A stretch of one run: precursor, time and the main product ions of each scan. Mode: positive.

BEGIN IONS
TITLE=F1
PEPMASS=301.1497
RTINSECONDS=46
166.086 100
196.097 73
208.061 55
180.066 46
299.161 38
271.139 37
178.086 32
232.063 26
254.113 24
130.097 23
167.089 22
136.075 21
182.080 21
301.149 19
222.075 18
152.070 17
250.072 17
137.106 16
168.101 16
209.124 16
215.139 15
208.107 14
281.153 13
165.102 13
204.066 13
193.098 12
197.100 12
87.075 12
END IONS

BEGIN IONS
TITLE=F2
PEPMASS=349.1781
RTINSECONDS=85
121.064 100
229.119 37
349.177 31
93.069 23
347.165 19
147.093 17
193.100 15
164.072 15
92.059 15
218.126 15
151.087 15
150.054 14
333.139 14
142.048 14
217.096 14
220.111 14
145.079 14
114.053 13
189.102 12
214.121 12
261.118 12
163.085 12
149.068 12
177.105 12
229.089 11
262.117 11
332.124 11
159.086 11
END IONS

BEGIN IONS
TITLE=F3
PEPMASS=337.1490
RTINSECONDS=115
319.131 100
166.096 73
134.095 30
257.095 28
231.110 26
127.039 24
110.060 23
335.162 23
249.127 21
215.082 19
151.122 19
164.070 18
217.096 18
132.079 17
229.098 17
247.114 17
246.122 16
247.142 15
162.092 15
320.125 15
117.070 14
261.122 14
219.119 14
149.113 14
208.097 14
182.083 13
245.127 13
183.089 13
END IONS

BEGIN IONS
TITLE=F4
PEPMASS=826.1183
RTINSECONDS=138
622.029 100
188.070 34
205.098 19
623.033 13
189.073 6
146.059 4
END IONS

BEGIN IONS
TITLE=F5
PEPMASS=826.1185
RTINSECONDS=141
622.026 100
188.071 41
623.031 20
205.098 15
624.026 7
189.075 6
146.060 5
206.099 3
190.073 3
END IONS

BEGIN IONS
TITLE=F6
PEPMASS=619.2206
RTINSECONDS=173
321.105 100
540.006 80
477.988 35
558.018 26
261.085 21
455.985 20
393.969 20
322.109 16
331.953 16
413.976 16
475.993 15
415.971 13
289.947 9
457.982 9
329.958 8
290.924 8
541.008 7
351.960 7
352.948 7
333.947 6
323.113 6
269.938 5
291.936 5
267.943 5
559.022 5
232.925 5
125.993 5
336.945 5
END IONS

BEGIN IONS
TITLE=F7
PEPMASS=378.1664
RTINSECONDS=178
378.165 100
319.127 69
229.098 58
361.139 27
288.133 24
228.087 23
271.107 23
275.107 22
164.103 22
376.187 22
363.175 20
287.142 20
197.130 20
221.136 18
187.085 18
205.103 18
128.043 18
203.075 18
239.112 17
376.151 17
320.132 16
259.125 16
127.037 16
189.064 16
293.111 15
146.059 15
335.163 15
206.077 14
END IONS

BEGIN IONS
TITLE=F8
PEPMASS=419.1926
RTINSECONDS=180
315.182 100
256.134 77
298.157 41
238.121 38
148.111 37
114.102 31
228.139 31
316.183 31
280.145 30
226.126 30
214.122 25
273.161 22
359.168 19
213.115 19
417.165 19
202.084 18
149.113 17
253.133 17
281.131 16
239.120 16
419.197 16
175.124 15
310.148 15
172.074 15
252.141 15
257.138 14
268.136 14
328.185 14
END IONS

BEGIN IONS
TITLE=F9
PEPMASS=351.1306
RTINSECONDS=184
146.059 100
191.083 57
289.080 56
233.094 29
261.089 28
188.070 24
261.121 20
306.107 20
292.128 18
134.057 17
243.079 17
217.094 16
203.084 14
191.119 14
333.142 14
293.109 13
349.170 12
144.087 12
187.083 12
263.100 12
176.096 11
271.070 11
242.100 11
136.076 11
162.090 11
288.132 11
202.082 11
334.165 11
END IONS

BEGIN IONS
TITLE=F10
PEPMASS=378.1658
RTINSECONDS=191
378.165 100
319.126 47
361.142 40
229.102 40
271.108 29
359.150 24
217.095 23
288.136 23
247.107 21
283.105 21
320.132 21
293.116 21
231.111 20
376.165 20
307.126 19
251.096 18
333.146 18
135.090 18
203.118 18
301.133 17
230.103 17
261.131 16
191.080 16
318.207 16
147.993 16
358.141 16
258.117 15
148.095 15
END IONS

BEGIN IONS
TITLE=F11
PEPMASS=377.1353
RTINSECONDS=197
163.041 100
205.097 69
362.147 58
320.127 49
206.101 45
264.140 41
303.097 38
177.100 35
318.153 35
206.081 34
162.110 32
247.112 32
358.140 32
229.089 31
285.153 30
313.175 29
257.096 29
215.129 29
319.136 29
272.098 28
148.077 28
134.093 28
287.147 28
164.041 27
189.105 26
235.106 26
157.078 26
150.124 26
END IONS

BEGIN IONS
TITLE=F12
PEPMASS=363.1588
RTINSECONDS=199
363.157 100
237.124 44
215.080 42
202.092 22
148.109 21
178.086 21
146.092 20
236.121 20
361.146 18
253.119 17
190.101 15
213.103 15
201.057 14
183.090 14
277.119 14
345.143 14
132.085 13
211.105 13
201.103 13
145.077 13
148.073 13
216.077 13
172.099 13
162.049 13
192.107 12
226.089 12
346.143 12
214.115 12
END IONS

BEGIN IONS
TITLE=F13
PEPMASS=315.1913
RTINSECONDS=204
315.188 100
254.160 62
151.124 51
163.123 42
236.147 37
237.157 34
105.033 33
313.206 33
164.126 33
137.071 32
175.090 32
267.177 31
118.065 30
178.113 28
121.070 28
231.105 26
133.074 25
151.090 25
135.091 24
197.129 24
261.143 24
218.140 24
279.153 23
177.104 22
189.103 22
193.096 21
213.115 21
148.114 20
END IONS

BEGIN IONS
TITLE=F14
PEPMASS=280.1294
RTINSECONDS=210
192.066 100
223.143 54
205.132 41
217.095 36
263.105 35
150.057 28
177.137 25
133.078 24
187.123 24
146.090 24
161.076 23
162.117 22
121.078 21
189.102 21
245.096 20
123.059 20
148.075 19
149.106 19
193.093 19
193.070 19
195.149 19
123.093 18
132.070 18
196.097 18
163.120 17
86.062 17
163.089 17
147.095 17
END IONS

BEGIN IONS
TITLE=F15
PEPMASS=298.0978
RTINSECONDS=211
136.062 100
178.085 47
138.126 39
194.081 29
210.148 28
243.135 24
175.085 24
193.133 24
148.077 22
194.141 22
166.087 21
87.047 21
209.163 20
173.106 18
205.134 16
191.115 15
176.113 14
222.076 14
236.093 14
208.151 13
177.101 13
246.078 13
147.093 13
164.068 12
153.140 12
196.099 12
150.056 12
168.116 11
END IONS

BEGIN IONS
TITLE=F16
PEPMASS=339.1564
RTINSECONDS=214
339.157 100
217.099 72
337.174 66
263.105 63
161.072 60
235.109 58
159.058 53
147.093 50
321.145 45
175.085 41
178.076 40
191.080 39
193.099 39
253.121 36
161.107 34
159.094 34
189.105 33
245.127 33
177.065 32
163.125 29
251.105 27
254.118 27
319.167 26
83.052 26
210.133 26
135.092 25
209.095 25
203.081 25
END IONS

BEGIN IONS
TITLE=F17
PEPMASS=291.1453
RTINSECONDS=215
162.101 100
274.118 70
230.131 58
135.091 58
214.098 58
162.080 48
147.091 48
185.107 48
173.105 47
228.111 46
163.083 42
203.118 41
187.121 41
145.077 40
173.071 38
223.091 37
144.080 37
201.098 37
203.080 36
164.115 35
275.144 34
160.082 34
273.126 33
133.075 33
161.107 32
189.104 32
146.090 32
159.090 32
END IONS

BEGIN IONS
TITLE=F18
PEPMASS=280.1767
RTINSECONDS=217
221.128 100
173.106 89
203.117 73
175.124 66
223.146 61
161.108 59
147.092 45
135.091 45
163.123 41
205.132 37
162.117 36
149.070 35
123.056 35
166.073 33
177.141 32
245.136 32
233.130 31
191.114 30
134.099 29
149.108 29
207.114 29
146.086 28
223.110 28
263.141 28
120.078 27
150.097 27
176.120 26
192.072 26
END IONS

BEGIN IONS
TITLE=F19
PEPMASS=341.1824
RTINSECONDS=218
339.191 100
238.106 88
341.179 77
192.105 62
152.067 60
297.155 58
339.159 51
178.084 48
127.038 45
130.061 45
133.081 45
282.134 44
194.083 43
217.097 41
180.102 39
175.093 39
220.096 39
204.101 38
191.081 38
147.091 36
162.090 36
161.071 35
207.152 35
119.061 33
207.115 33
148.077 32
245.138 32
134.093 32
END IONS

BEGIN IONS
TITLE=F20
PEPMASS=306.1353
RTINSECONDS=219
219.066 100
163.041 60
147.045 56
173.061 33
177.056 23
145.066 20
175.086 18
191.070 16
235.109 15
201.054 14
135.044 13
304.162 13
289.121 11
217.099 11
161.071 10
173.111 10
164.041 10
121.069 9
145.027 9
220.070 9
187.088 9
185.107 9
133.078 9
117.032 8
189.102 8
163.084 8
306.134 8
231.115 8
END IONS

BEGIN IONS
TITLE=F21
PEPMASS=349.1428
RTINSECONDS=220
146.060 100
333.146 97
347.166 94
229.116 87
205.094 85
211.107 78
121.066 77
112.086 71
162.056 65
108.043 64
173.107 63
246.120 63
219.113 61
175.086 59
159.092 57
149.111 56
177.066 55
221.096 54
273.132 52
137.107 51
244.108 51
237.128 50
188.069 49
200.070 48
239.136 48
231.117 47
250.110 47
133.076 47
END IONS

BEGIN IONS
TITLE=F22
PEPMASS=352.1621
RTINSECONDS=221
334.179 100
149.109 89
161.106 88
350.173 84
333.142 61
187.083 55
292.119 55
173.107 53
191.119 52
133.078 51
221.128 51
178.085 49
264.139 48
150.056 47
223.102 46
251.116 46
290.154 46
335.160 45
162.090 45
95.058 44
195.112 44
192.085 43
217.097 42
207.114 41
209.127 41
227.139 41
148.099 40
201.101 40
END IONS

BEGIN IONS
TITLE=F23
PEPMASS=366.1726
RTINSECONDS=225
366.169 100
163.125 93
191.082 84
364.185 75
204.086 70
111.043 70
159.089 69
305.170 66
239.145 65
201.100 64
218.095 64
239.125 64
196.095 60
114.056 57
147.088 57
206.079 57
225.083 56
242.137 56
249.098 56
349.180 56
176.116 55
127.037 55
364.156 55
271.113 54
347.179 54
199.082 54
137.074 53
188.082 52
END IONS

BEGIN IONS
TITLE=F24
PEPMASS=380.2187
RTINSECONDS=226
321.111 100
163.050 32
279.064 29
303.098 29
320.126 22
205.099 20
160.077 19
111.044 18
188.072 16
127.038 14
322.113 13
293.117 13
177.102 13
275.105 13
203.117 12
162.091 12
363.135 12
231.113 10
261.055 10
192.099 10
257.093 10
204.108 10
175.091 9
247.111 9
148.075 9
219.114 9
251.063 9
253.156 8
END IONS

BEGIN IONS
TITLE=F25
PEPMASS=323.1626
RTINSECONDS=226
323.166 100
111.044 68
304.164 57
175.089 49
161.106 43
205.103 39
231.117 37
193.101 37
263.137 35
321.187 34
191.116 34
321.145 32
217.098 31
235.116 31
110.060 30
121.077 28
95.051 28
192.065 28
134.059 27
177.103 27
267.136 27
187.089 26
83.049 25
305.148 25
195.115 25
233.134 25
163.039 24
306.154 24
END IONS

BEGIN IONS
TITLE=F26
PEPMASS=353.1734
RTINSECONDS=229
353.173 100
335.162 38
351.194 37
292.122 36
351.159 34
161.107 25
307.098 22
173.106 22
160.077 20
219.114 20
236.060 20
224.100 20
190.088 20
207.116 19
225.124 19
246.110 18
203.118 18
178.083 18
191.082 18
252.118 17
289.087 17
159.094 17
266.130 17
202.100 17
293.147 16
187.088 16
201.101 16
145.075 16
END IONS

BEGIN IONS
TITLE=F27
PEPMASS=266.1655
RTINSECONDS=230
123.045 100
222.115 37
112.113 13
165.056 10
124.048 8
223.117 6
129.139 4
137.061 4
END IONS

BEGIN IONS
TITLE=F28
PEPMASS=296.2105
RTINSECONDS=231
199.089 100
237.163 88
187.088 75
259.109 71
277.120 65
187.124 56
241.100 54
213.105 54
186.082 52
219.150 46
222.079 42
188.096 42
217.099 39
175.124 38
200.096 37
217.137 36
147.090 36
171.093 35
159.094 33
169.077 32
177.139 32
146.087 31
157.079 30
195.150 30
170.082 30
185.108 28
189.140 28
135.094 27
END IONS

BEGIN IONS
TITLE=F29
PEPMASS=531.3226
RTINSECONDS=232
222.114 100
293.188 78
531.320 26
223.118 17
294.193 15
165.056 7
123.043 5
529.240 4
111.045 4
528.233 4
529.218 3
335.167 3
END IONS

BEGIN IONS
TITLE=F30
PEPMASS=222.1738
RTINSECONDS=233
163.125 100
121.077 26
122.084 25
164.127 13
139.087 5
133.076 5
123.089 4
END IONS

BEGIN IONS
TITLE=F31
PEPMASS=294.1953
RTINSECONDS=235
147.046 100
217.136 88
235.146 84
189.141 64
187.125 40
119.051 25
204.128 21
147.092 20
249.090 20
175.124 17
205.134 16
294.193 15
218.136 14
173.108 12
148.078 12
188.130 11
148.048 11
236.152 10
161.108 10
176.132 10
145.078 9
121.077 8
229.146 8
190.144 8
175.091 8
135.093 8
163.125 8
165.103 8
END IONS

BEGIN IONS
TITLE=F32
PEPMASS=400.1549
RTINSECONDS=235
340.132 100
127.038 64
310.118 48
212.085 47
147.094 46
195.091 44
266.129 43
239.120 40
400.161 39
294.129 37
221.130 36
209.125 36
202.110 35
203.082 35
261.127 34
201.097 33
239.139 33
221.106 32
312.140 32
273.127 32
146.074 31
217.099 31
130.047 30
200.091 30
114.061 30
319.142 30
355.179 30
298.123 30
END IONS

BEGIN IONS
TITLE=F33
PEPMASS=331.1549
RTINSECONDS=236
179.081 100
225.088 97
249.126 70
198.079 63
251.104 53
133.077 50
200.120 40
227.118 40
162.088 37
150.055 36
180.072 36
295.130 35
124.076 33
108.042 32
162.055 32
205.098 31
313.151 30
329.153 29
196.060 28
148.109 28
178.086 27
201.100 27
170.079 26
152.069 26
197.099 26
127.039 25
122.060 25
193.097 25
END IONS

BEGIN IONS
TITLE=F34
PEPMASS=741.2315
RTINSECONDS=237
271.063 100
272.067 19
579.177 12
433.117 10
741.239 5
580.181 5
739.294 3
END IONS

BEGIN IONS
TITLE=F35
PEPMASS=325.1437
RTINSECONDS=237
179.082 100
261.126 80
189.104 77
175.090 75
247.107 62
147.094 60
163.087 57
325.146 57
159.094 54
187.088 50
289.123 49
161.109 47
265.121 46
323.164 45
233.132 45
135.091 43
215.078 42
237.126 39
127.040 39
157.079 39
128.044 38
213.105 38
279.134 36
307.137 36
264.125 36
111.045 35
183.097 34
122.060 33
END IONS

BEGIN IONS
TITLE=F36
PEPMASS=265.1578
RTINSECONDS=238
145.030 100
177.056 79
117.034 39
149.061 28
146.033 10
178.060 9
222.115 8
89.039 7
123.046 7
163.041 6
134.037 6
207.150 5
265.155 3
END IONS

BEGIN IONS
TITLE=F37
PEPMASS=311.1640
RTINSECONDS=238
207.115 100
161.109 90
311.164 33
309.184 22
179.119 19
147.091 10
208.122 10
133.076 10
267.133 10
162.115 8
215.125 8
257.152 8
225.128 7
193.136 7
159.090 7
164.068 7
188.074 7
185.113 7
145.092 6
219.120 6
245.130 6
120.082 6
137.070 6
208.102 6
176.094 6
190.086 6
127.039 6
135.090 6
END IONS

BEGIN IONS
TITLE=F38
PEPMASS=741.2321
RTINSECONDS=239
271.063 100
579.177 18
272.065 17
433.117 15
580.177 6
741.232 5
273.067 4
434.124 4
581.180 4
739.305 3
END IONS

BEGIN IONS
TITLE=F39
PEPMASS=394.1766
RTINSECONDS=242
392.193 100
333.150 80
160.078 73
335.127 72
394.179 70
132.083 49
289.121 48
175.089 44
205.099 44
332.161 42
292.168 39
267.135 38
377.144 38
173.108 38
261.134 37
315.136 36
357.149 36
229.098 36
189.105 36
249.127 35
196.103 35
163.125 34
334.147 34
265.123 34
284.143 33
127.039 33
290.132 33
302.191 33
END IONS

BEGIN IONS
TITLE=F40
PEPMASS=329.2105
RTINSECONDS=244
329.208 100
225.102 26
251.179 26
137.107 24
293.190 20
242.132 17
107.051 16
203.120 16
179.119 16
311.198 16
149.106 14
120.069 14
121.070 13
257.132 13
327.187 12
110.062 12
213.107 11
215.118 11
242.095 11
211.153 11
147.095 10
255.120 10
223.144 10
135.096 10
160.077 10
264.121 10
159.094 10
150.055 10
END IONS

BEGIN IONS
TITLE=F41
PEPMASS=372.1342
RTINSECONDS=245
163.041 100
145.030 13
135.045 10
164.044 9
117.034 3
END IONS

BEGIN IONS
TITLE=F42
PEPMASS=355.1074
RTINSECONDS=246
163.042 100
135.046 20
145.030 18
164.045 7
117.035 6
END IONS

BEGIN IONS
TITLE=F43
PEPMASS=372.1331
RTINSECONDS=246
163.041 100
145.030 14
164.044 11
135.045 10
117.033 4
END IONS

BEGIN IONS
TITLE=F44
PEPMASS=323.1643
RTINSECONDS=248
177.057 100
145.030 69
117.035 27
178.062 20
149.063 12
305.154 10
195.156 10
191.115 10
321.188 9
146.034 9
235.110 9
134.098 8
175.089 7
83.052 7
145.078 7
161.108 7
137.074 6
147.093 6
175.123 6
177.103 6
219.077 6
196.098 6
321.149 6
121.081 6
160.096 6
173.074 6
219.117 6
215.122 5
END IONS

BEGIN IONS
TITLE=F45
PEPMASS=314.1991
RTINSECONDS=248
314.200 100
152.145 71
224.167 39
136.113 22
153.148 10
225.170 6
254.178 6
285.163 6
150.130 4
192.142 4
229.136 4
96.083 4
295.203 4
107.061 4
137.118 4
146.062 3
178.085 3
211.127 3
123.105 3
184.094 3
161.108 3
296.185 3
192.062 2
123.046 2
151.134 2
255.175 2
194.152 2
166.163 2
END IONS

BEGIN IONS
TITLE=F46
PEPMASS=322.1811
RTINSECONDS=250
175.092 100
174.094 80
305.154 78
118.068 78
177.056 77
217.103 77
148.076 71
320.201 70
231.111 69
146.097 69
144.081 62
262.118 61
127.042 60
216.107 59
221.134 54
176.072 54
244.105 54
174.127 51
233.129 51
261.123 50
253.125 49
187.088 48
218.128 48
235.109 47
203.121 47
175.125 45
137.107 45
265.132 43
END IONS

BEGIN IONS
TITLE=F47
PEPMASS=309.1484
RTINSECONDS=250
263.102 100
307.170 70
291.138 66
191.121 54
191.085 52
217.100 51
201.104 47
273.126 46
161.108 41
227.120 40
233.170 40
289.160 40
231.116 39
209.117 38
148.079 37
213.106 36
112.089 36
222.114 35
202.085 34
174.089 34
209.090 33
243.115 33
175.087 33
189.106 33
203.120 33
146.097 32
183.094 32
199.093 32
END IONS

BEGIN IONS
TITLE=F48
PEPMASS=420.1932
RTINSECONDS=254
211.111 100
150.094 85
168.103 83
176.074 67
127.040 60
418.199 57
297.132 53
335.166 51
418.239 51
146.093 50
292.173 49
277.141 49
179.088 48
258.133 46
403.209 45
241.139 44
329.148 40
247.111 40
359.163 39
194.084 37
210.126 36
328.143 36
122.070 36
273.162 36
317.173 35
97.031 35
403.160 35
248.146 34
END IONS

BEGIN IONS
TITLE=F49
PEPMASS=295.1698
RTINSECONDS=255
293.189 100
235.147 94
194.083 39
236.100 37
189.140 34
159.093 34
145.078 32
123.046 32
175.128 30
295.170 26
136.111 26
207.115 26
177.106 25
209.132 25
150.095 24
218.084 24
134.098 23
259.122 23
148.076 23
163.124 23
223.108 22
151.086 22
164.106 22
221.130 21
205.098 21
146.087 20
209.096 20
279.132 19
END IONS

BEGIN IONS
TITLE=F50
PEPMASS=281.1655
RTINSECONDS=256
222.117 100
180.105 71
162.094 53
223.117 20
221.133 12
281.168 12
181.107 11
134.097 10
94.069 9
163.094 9
136.076 8
193.097 7
193.175 7
165.099 7
118.069 7
190.089 6
235.143 6
134.059 6
182.086 6
205.103 6
149.110 6
173.113 5
189.142 5
264.141 5
266.134 5
261.127 5
161.072 5
138.098 5
END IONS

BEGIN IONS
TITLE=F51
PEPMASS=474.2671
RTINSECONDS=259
222.116 100
474.267 49
223.119 14
165.057 13
123.045 12
236.131 11
147.046 8
456.256 6
163.042 5
293.192 4
310.221 4
472.216 4
221.134 3
134.064 3
166.060 3
186.094 3
END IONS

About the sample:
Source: Solanum tuberosum
Mass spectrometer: maXis Impact
Flesh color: Red
Method: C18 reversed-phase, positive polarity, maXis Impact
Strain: All Red
Material: potato tuber
Treatment: Chips
Project: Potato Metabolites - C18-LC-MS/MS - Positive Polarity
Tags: Potato metabolites
